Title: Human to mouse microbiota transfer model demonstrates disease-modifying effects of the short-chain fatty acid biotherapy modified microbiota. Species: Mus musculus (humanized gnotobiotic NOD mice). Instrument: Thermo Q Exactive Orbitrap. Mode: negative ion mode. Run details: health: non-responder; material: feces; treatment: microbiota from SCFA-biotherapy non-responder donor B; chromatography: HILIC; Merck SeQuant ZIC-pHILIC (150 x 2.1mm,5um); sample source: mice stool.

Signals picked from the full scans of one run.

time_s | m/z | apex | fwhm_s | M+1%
44 | 106.0409 | 1.1e6 | 12 | -
96 | 106.0409 | 1.0e6 | 7 | 4
128 | 106.0409 | 7.7e5 | 12 | 6
161 | 106.0409 | 1.4e6 | 4 | 7
161 | 109.0405 | 2.8e5 | 4 | -
175 | 741.4947 | 2.7e5 | 7 | 17
176 | 487.3050 | 1.0e6 | 10 | 31
176 | 713.4731 | 3.4e5 | 8 | -
182 | 715.5100 | 5.5e5 | 10 | 42
182 | 1019.5032 | 4.2e5 | 10 | -
183 | 509.2496 | 1.5e6 | 16 | 69
183 | 664.0637 | 1.1e6 | 15 | 52
183 | 486.2558 | 6.5e5 | 12 | -
183 | 819.5148 | 3.8e5 | 6 | -
183 | 715.5860 | 3.0e5 | 6 | -
184 | 803.0692 | 1.0e6 | 14 | 55
184 | 566.4794 | 4.5e5 | 10 | -
184 | 452.3502 | 4.2e5 | 6 | -
184 | 687.5551 | 3.7e5 | 5 | -
185 | 461.7503 | 2.6e6 | 19 | 26
185 | 923.5037 | 1.2e6 | 12 | -
185 | 616.4616 | 6.2e5 | 7 | -
185 | 313.2170 | 5.5e5 | 6 | 47
185 | 653.4566 | 4.9e5 | 10 | -
185 | 868.5153 | 4.1e5 | 8 | -
185 | 632.4961 | 3.7e5 | 5 | -
185 | 459.8411 | 3.3e5 | 8 | -
185 | 776.5123 | 3.2e5 | 7 | -
186 | 449.2471 | 7.7e5 | 12 | -
186 | 505.3340 | 4.7e5 | 7 | -
186 | 539.3028 | 2.8e5 | 5 | -
187 | 738.5065 | 2.0e6 | 14 | -
187 | 492.3224 | 1.8e6 | 13 | -
187 | 639.4955 | 1.7e6 | 12 | -
187 | 653.5102 | 1.6e6 | 15 | -
187 | 495.3483 | 1.2e6 | 12 | -
187 | 481.3317 | 9.9e5 | 10 | -
187 | 549.4514 | 9.8e5 | 9 | -
187 | 552.4642 | 7.6e5 | 9 | -
187 | 448.7425 | 5.2e5 | 11 | -
187 | 565.3501 | 4.6e5 | 5 | -
187 | 277.7189 | 3.3e5 | 6 | -
187 | 473.2770 | 2.9e5 | 6 | -
188 | 589.4457 | 2.3e6 | 12 | 39
188 | 557.4558 | 1.5e6 | 11 | -
188 | 489.2755 | 1.2e6 | 13 | -
188 | 606.4452 | 3.7e5 | 7 | -
188 | 435.7353 | 3.6e5 | 8 | -
189 | 508.3167 | 2.2e6 | 12 | -
189 | 463.2880 | 1.9e6 | 13 | -
189 | 577.4815 | 1.9e6 | 13 | 40
189 | 551.3345 | 1.2e6 | 12 | -
189 | 714.5082 | 1.0e6 | 14 | -
189 | 428.3159 | 6.4e5 | 5 | -
190 | 480.3222 | 2.0e6 | 14 | -
190 | 527.3038 | 1.1e6 | 10 | -
190 | 296.2339 | 8.8e5 | 4 | -
190 | 511.3425 | 7.9e5 | 7 | -
190 | 541.3206 | 7.2e5 | 5 | -
190 | 533.4561 | 6.0e5 | 9 | -
191 | 365.3417 | 1.7e6 | 11 | -
191 | 338.3144 | 1.1e6 | 5 | -
191 | 552.3370 | 1.1e6 | 5 | -
191 | 303.7274 | 7.4e5 | 5 | -
192 | 459.3441 | 1.8e6 | 9 | -
192 | 339.3263 | 1.8e6 | 12 | -
192 | 294.2194 | 1.1e6 | 7 | -
193 | 479.2828 | 2.0e6 | 6 | -
193 | 357.2788 | 1.7e6 | 5 | -
193 | 525.3242 | 1.6e6 | 7 | -
193 | 311.2223 | 1.0e6 | 5 | -
194 | 439.2845 | 2.0e6 | 5 | -
195 | 431.3163 | 2.3e6 | 7 | -
196 | 523.3048 | 2.3e6 | 12 | -
197 | 491.2793 | 2.0e6 | 9 | -
201 | 507.2725 | 3.0e6 | 11 | -
203 | 265.1476 | 3.0e6 | 10 | -
206 | 92.0654 | 2.9e6 | 29 | -
209 | 533.4565 | 3.1e6 | 9 | -
216 | 491.2781 | 2.3e6 | 8 | -
220 | 495.3073 | 2.8e6 | 9 | -
220 | 249.1490 | 2.6e6 | 5 | -
222 | 349.6915 | 2.9e6 | 10 | -
223 | 311.1862 | 2.5e6 | 17 | -
224 | 379.1770 | 3.0e6 | 4 | -
224 | 637.5376 | 2.9e6 | 8 | -
227 | 311.2955 | 3.0e6 | 9 | -
227 | 235.1700 | 2.4e6 | 16 | -
227 | 226.6136 | 2.1e6 | 12 | -
230 | 382.1691 | 2.9e6 | 9 | -
233 | 609.5086 | 2.9e6 | 23 | -
234 | 474.3659 | 2.5e6 | 10 | -
235 | 337.3111 | 2.9e6 | 10 | -
235 | 582.3376 | 2.7e6 | 26 | -
235 | 491.2768 | 2.0e6 | 8 | -
236 | 393.1560 | 2.8e6 | 15 | -
236 | 408.1489 | 1.8e6 | 5 | -
237 | 389.2473 | 2.4e6 | 11 | -
238 | 325.2015 | 2.4e6 | 16 | -
239 | 557.4563 | 2.8e6 | 14 | -
